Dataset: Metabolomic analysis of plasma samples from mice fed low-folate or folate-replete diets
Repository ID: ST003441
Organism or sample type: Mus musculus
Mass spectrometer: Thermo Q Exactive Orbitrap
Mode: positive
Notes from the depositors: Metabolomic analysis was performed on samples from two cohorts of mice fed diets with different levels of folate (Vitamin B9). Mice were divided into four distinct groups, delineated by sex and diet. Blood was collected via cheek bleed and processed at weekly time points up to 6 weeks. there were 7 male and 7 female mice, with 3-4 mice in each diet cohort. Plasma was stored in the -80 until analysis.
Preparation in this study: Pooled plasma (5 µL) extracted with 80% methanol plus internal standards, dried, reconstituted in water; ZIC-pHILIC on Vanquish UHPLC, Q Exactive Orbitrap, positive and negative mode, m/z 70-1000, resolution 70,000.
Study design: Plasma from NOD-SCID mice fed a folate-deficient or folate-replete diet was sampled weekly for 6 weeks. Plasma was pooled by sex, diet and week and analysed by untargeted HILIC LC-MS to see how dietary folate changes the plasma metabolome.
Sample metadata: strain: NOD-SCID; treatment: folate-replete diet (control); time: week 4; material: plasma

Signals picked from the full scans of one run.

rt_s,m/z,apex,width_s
448,116.037,1.2e6,7
450,731.239,1.4e6,13
451,116.071,2.7e8,12
451,122.084,6.5e7,12
451,70.065,7.0e6,12
451,75.076,5.4e6,13
451,121.081,2.3e6,12
452,144.982,6.3e6,60
453,135.102,6.7e6,15
453,158.154,5.9e6,26
453,160.097,1.3e6,14
453,116.104,1.0e6,11
457,969.140,1.2e6,30
458,968.361,3.8e6,38
458,189.123,3.2e6,12
458,970.698,2.6e6,35
458,127.076,1.0e6,5
459,130.067,1.9e6,5
460,968.473,4.8e6,34
461,970.364,2.7e6,33
461,968.250,2.6e6,26
463,182.081,6.0e7,14
463,136.076,3.0e7,14
463,123.044,1.0e7,13
463,119.049,5.6e6,13
463,970.920,1.3e6,27
464,165.055,2.5e7,14
464,192.108,2.1e7,13
464,145.100,8.1e6,13
464,174.085,7.7e6,13
464,147.044,5.7e6,14
464,968.806,3.7e6,31
464,970.809,2.4e6,21
464,127.076,1.8e6,11
464,156.074,1.7e6,13
464,191.105,1.4e6,13
465,130.068,3.1e6,12
465,873.425,2.8e6,31
466,229.155,4.9e6,12
467,146.081,1.5e6,11
468,970.476,3.3e6,30
468,970.253,2.3e6,33
472,873.527,1.9e6,21
474,273.108,1.5e6,18
474,873.628,1.4e6,32
474,708.229,1.3e6,20
476,162.105,3.1e6,9
476,970.142,1.9e6,27
476,162.059,1.2e6,8
476,873.328,1.1e6,37
476,162.169,1.0e6,11
477,163.110,1.5e6,12
478,162.112,4.1e8,12
478,676.081,1.2e6,12
479,160.133,3.5e7,12
480,146.118,8.2e6,12
480,162.058,1.4e6,9
480,743.841,1.3e6,7
480,708.182,1.2e6,14
480,706.942,1.0e6,5
483,279.101,2.3e6,11
484,708.134,1.1e6,5
485,244.129,1.7e6,24
485,676.127,1.2e6,6
486,743.642,1.1e6,18
490,203.139,1.7e6,12
491,175.108,3.7e6,13
493,104.071,1.5e6,15
493,708.372,1.1e6,5
493,708.324,1.0e6,15
496,166.053,8.1e6,7
496,149.027,1.2e6,12
497,188.035,1.6e6,11
502,247.129,3.6e6,11
503,88.076,1.8e6,20
504,106.086,1.9e7,14
505,234.077,7.1e6,58
511,259.092,2.2e6,11
513,241.129,7.3e6,11
513,203.053,4.2e6,16
517,200.103,1.5e7,9
517,174.087,2.3e6,12
523,301.074,2.8e6,10
525,302.071,1.2e7,10
525,191.103,1.5e6,13
525,338.050,1.2e6,8
525,340.047,1.0e6,8
526,386.146,6.4e6,9
526,385.150,1.6e6,9
526,713.065,1.4e6,9
526,711.069,1.2e6,7
526,715.062,1.2e6,9
526,145.050,1.2e6,6
526,252.108,1.1e6,9
527,198.097,7.3e6,6
527,180.087,3.3e6,6
527,282.118,1.8e6,9
527,85.028,1.2e6,7
528,212.095,1.3e8,23
528,307.026,4.2e6,6
528,306.030,1.1e6,5
528,219.134,1.1e6,6
530,120.066,5.8e7,9
530,203.053,2.0e7,7
530,102.055,1.6e7,8
530,74.060,8.9e6,8
530,125.076,6.9e6,10
530,244.079,1.8e6,7
530,407.075,1.7e6,8
530,78.067,1.5e6,9
531,165.088,4.5e7,5
531,391.101,9.6e6,7
531,390.105,2.5e6,7
531,107.065,1.5e6,10
531,488.178,1.5e6,8
532,110.071,1.9e7,6
532,336.087,3.2e6,10
533,156.077,1.4e8,23
533,90.055,9.6e6,5
533,446.159,2.0e6,17
533,132.069,2.0e6,15
533,258.099,1.8e6,14
533,132.066,1.6e6,6
533,157.074,1.4e6,23
533,125.000,1.1e6,7
533,781.812,1.1e6,21
534,132.071,5.8e6,10
534,164.085,2.5e6,23
534,362.083,1.7e6,15
534,164.091,1.4e6,23
535,132.036,4.4e6,9
535,104.107,2.0e6,12
535,184.073,1.9e6,21
535,259.108,1.1e6,15
537,258.110,3.0e8,15
537,118.079,1.3e7,12
537,343.164,2.9e6,14
537,389.179,2.8e6,7
537,178.059,2.4e6,15
537,296.066,1.8e6,12
537,822.853,1.4e6,10
537,826.158,1.2e6,18
537,468.141,1.1e6,13
538,132.077,1.3e9,12
538,133.074,1.5e7,12
538,280.092,1.4e7,12
538,114.066,5.4e6,12
538,72.055,1.0e6,10
539,90.055,3.1e7,6
539,263.146,4.5e6,9
539,787.913,1.5e6,10
539,101.060,1.1e6,86
539,187.070,1.0e6,13
540,132.085,2.0e6,12
540,132.093,1.6e6,7
540,789.616,1.4e6,32
541,133.082,1.7e6,13
541,132.086,1.3e6,13
541,853.366,1.1e6,9
542,90.055,3.6e7,8
542,441.162,4.3e6,14
542,132.118,4.3e6,13
542,781.864,1.1e6,10
543,118.079,1.1e7,12
543,135.102,6.3e6,89
543,744.726,1.1e6,20
545,129.066,2.5e6,9
545,94.062,2.3e6,10
545,458.167,1.6e6,10
545,86.060,1.3e6,10
546,132.067,1.9e7,10
546,390.105,3.4e6,13
546,217.129,1.1e6,10
548,391.101,1.3e7,13
548,230.096,4.0e6,10
549,203.053,3.5e7,10
549,234.077,8.5e6,15
549,307.026,5.5e6,10
549,244.079,2.8e6,9
549,407.075,1.9e6,15
549,306.030,1.4e6,9
550,304.150,7.0e6,8
550,386.146,4.2e6,10
550,616.175,2.5e6,16
550,281.030,1.9e6,10
550,385.149,1.1e6,10
552,309.129,2.8e6,12
553,101.071,1.9e6,5
554,250.051,1.3e6,22
555,189.123,2.4e6,10
555,147.070,1.4e6,7
555,744.537,1.0e6,20
556,169.058,1.7e7,9
556,151.048,4.0e6,8
556,229.118,3.5e6,12
556,152.032,2.3e6,8
556,146.093,1.9e6,10
556,130.045,1.6e6,6
556,710.737,1.2e6,8
557,185.032,1.2e6,8
558,130.089,1.1e6,15
561,147.076,2.7e8,14
561,171.076,5.3e6,15
561,762.243,1.3e6,15
561,110.027,1.1e6,12
562,130.050,3.1e8,14
562,84.044,2.3e7,15
562,131.053,1.8e7,14
562,148.080,1.6e7,14
562,101.071,8.0e6,14
562,781.711,1.1e6,5
563,147.070,1.7e6,14
563,147.072,1.5e6,12
563,190.119,1.5e6,12
563,750.392,1.1e6,8
565,135.102,6.1e6,24
568,126.022,6.5e7,13
569,146.980,2.1e6,58
569,251.036,2.0e6,12
569,167.049,1.1e6,12
569,108.011,1.1e6,13
569,501.066,1.1e6,10
570,133.061,5.0e6,12
571,144.982,4.9e6,103
571,176.103,2.4e6,10
571,773.075,1.4e6,15
574,148.004,1.3e6,20
574,523.048,1.1e6,16
575,126.103,1.1e6,42
576,149.023,1.4e6,627
577,204.134,1.3e6,19
579,227.114,3.4e6,13
584,234.077,5.6e6,16
584,219.098,3.6e6,11
585,156.077,1.4e7,16
585,599.614,4.6e6,18
586,898.917,5.5e6,16
586,606.942,1.9e6,14
586,399.144,1.5e6,14
586,250.051,1.5e6,18
588,118.061,1.1e7,11
588,106.050,8.5e6,11
588,76.039,1.4e6,9
589,110.057,1.8e6,11
589,288.075,1.2e6,11
589,88.039,1.1e6,11
595,154.074,7.5e6,11
595,136.064,2.8e6,11
596,148.060,1.3e7,11
596,102.055,1.7e6,14
597,159.076,1.3e8,13
597,176.103,1.0e8,13
597,198.085,3.0e7,13
597,184.073,1.1e7,19
597,113.071,6.3e6,13
597,214.059,3.2e6,13
597,116.071,2.0e6,16
597,115.087,1.9e6,13
597,114.055,1.6e6,12
597,373.180,1.6e6,9
597,70.065,1.4e6,9
597,141.066,1.2e6,13
597,220.067,1.1e6,13
598,249.108,1.3e6,12
598,177.100,1.1e6,13
603,162.076,7.9e6,6
603,135.102,6.2e6,207
604,144.066,4.4e6,7
608,147.076,3.5e6,17
608,139.055,2.4e6,11
608,134.045,1.2e6,11
609,146.980,2.1e6,40
610,243.109,1.5e6,12
615,104.107,3.8e7,5
616,286.151,1.6e6,12
619,298.101,2.2e6,12
621,276.119,1.6e7,12
621,212.043,3.6e6,11
622,104.107,8.3e7,8
622,105.110,4.7e6,12
622,192.033,1.4e6,14
623,205.082,4.2e6,9
623,305.145,2.9e6,11
638,262.140,3.0e6,12
638,235.092,1.8e6,11
640,241.031,2.5e6,13
640,245.038,1.2e6,12
643,276.155,4.9e6,9
663,798.813,1.0e6,7
671,337.171,1.0e6,12
674,755.714,1.1e6,6
688,203.150,5.7e6,16
694,427.094,6.0e6,11
698,370.073,1.3e6,11
699,304.161,4.2e6,12
701,276.155,3.6e6,12
724,613.158,2.2e6,12
724,619.165,1.2e6,12
726,234.077,1.7e6,64
735,189.160,2.7e6,17
750,215.016,7.2e6,7
750,160.076,4.1e6,37
753,191.139,6.3e6,13
756,115.087,2.0e6,18
757,133.097,9.1e6,18
757,116.071,7.6e6,18
769,137.071,1.5e6,19
773,161.128,3.9e6,16
775,234.077,1.8e6,49
795,135.102,4.1e6,7
811,129.102,1.2e6,7
813,84.081,3.2e6,21
815,147.113,3.8e7,22
815,130.086,3.1e7,22
815,129.102,1.4e6,15
819,155.127,2.8e6,22
820,137.103,2.4e6,22
821,169.095,2.1e6,27
821,191.077,1.2e6,30
831,175.119,4.4e6,5
847,175.119,9.5e7,20
847,135.102,4.3e6,78
847,197.101,1.9e6,20
847,158.092,1.6e6,20
847,176.116,1.4e6,20
847,130.098,1.1e6,20
848,185.127,1.4e7,20
994,144.982,1.5e6,202
1032,214.091,1.4e6,146
1048,212.095,3.3e7,148
1048,250.051,1.6e6,109
1059,128.953,8.2e6,7
1061,234.077,5.7e6,144
1073,135.102,5.1e6,200
1073,213.146,2.4e6,22
1073,499.828,1.7e6,15
1073,447.849,1.2e6,17
1073,497.855,1.1e6,13
1074,358.892,4.6e6,17
1074,548.865,1.9e6,16
1074,398.884,1.8e6,16
1074,128.915,1.7e6,8
1074,466.856,1.1e6,14
1074,844.773,1.1e6,15
1075,592.828,4.7e6,15
1075,157.083,3.1e6,22
1075,698.764,2.1e6,14
1075,632.846,2.0e6,17
1075,561.828,1.4e6,14
1075,342.886,1.1e6,16
1075,718.801,1.0e6,10
1076,128.953,4.2e8,16
1076,234.918,1.0e8,20
1076,274.910,1.0e8,18
1076,340.881,5.3e7,17
1076,380.874,3.2e7,17
1076,446.846,2.4e7,16
1076,486.838,1.4e7,16
1076,552.811,1.3e7,16
1076,314.902,7.3e6,18
1076,508.846,5.6e6,16
1076,592.802,5.5e6,16
1076,252.928,4.8e6,20
1076,530.829,4.6e6,16
1076,570.846,4.1e6,16
1076,614.809,3.5e6,16
1076,354.895,2.7e6,17
1076,698.791,2.2e6,16
1076,541.819,1.7e6,14
1076,822.792,1.7e6,14
1076,550.838,1.5e6,14
1076,466.841,1.4e6,15
1076,212.936,1.3e6,20
1076,603.820,1.3e6,13
1076,623.827,1.2e6,14
1076,760.791,1.2e6,16
1076,804.757,1.2e6,16
1076,539.847,1.2e6,14
1076,665.819,1.1e6,15
1076,581.837,1.0e6,15
1077,168.946,3.0e7,21
1077,424.864,9.9e6,16
1077,318.900,9.7e6,18
1077,402.882,9.3e6,17
1077,208.938,7.2e6,20
1077,658.773,6.3e6,15
1077,296.918,5.0e6,20
1077,486.864,4.3e6,17
1077,636.791,3.7e6,15
1077,654.828,3.5e6,16
1077,464.882,3.5e6,16
1077,676.809,2.9e6,16
1077,435.855,1.6e6,16
1077,782.773,1.5e6,15
1077,716.828,1.4e6,16
1077,906.775,1.2e6,16
1077,711.755,1.2e6,13
1077,213.110,1.1e6,21
1077,612.837,1.0e6,15
1079,128.948,2.8e6,16
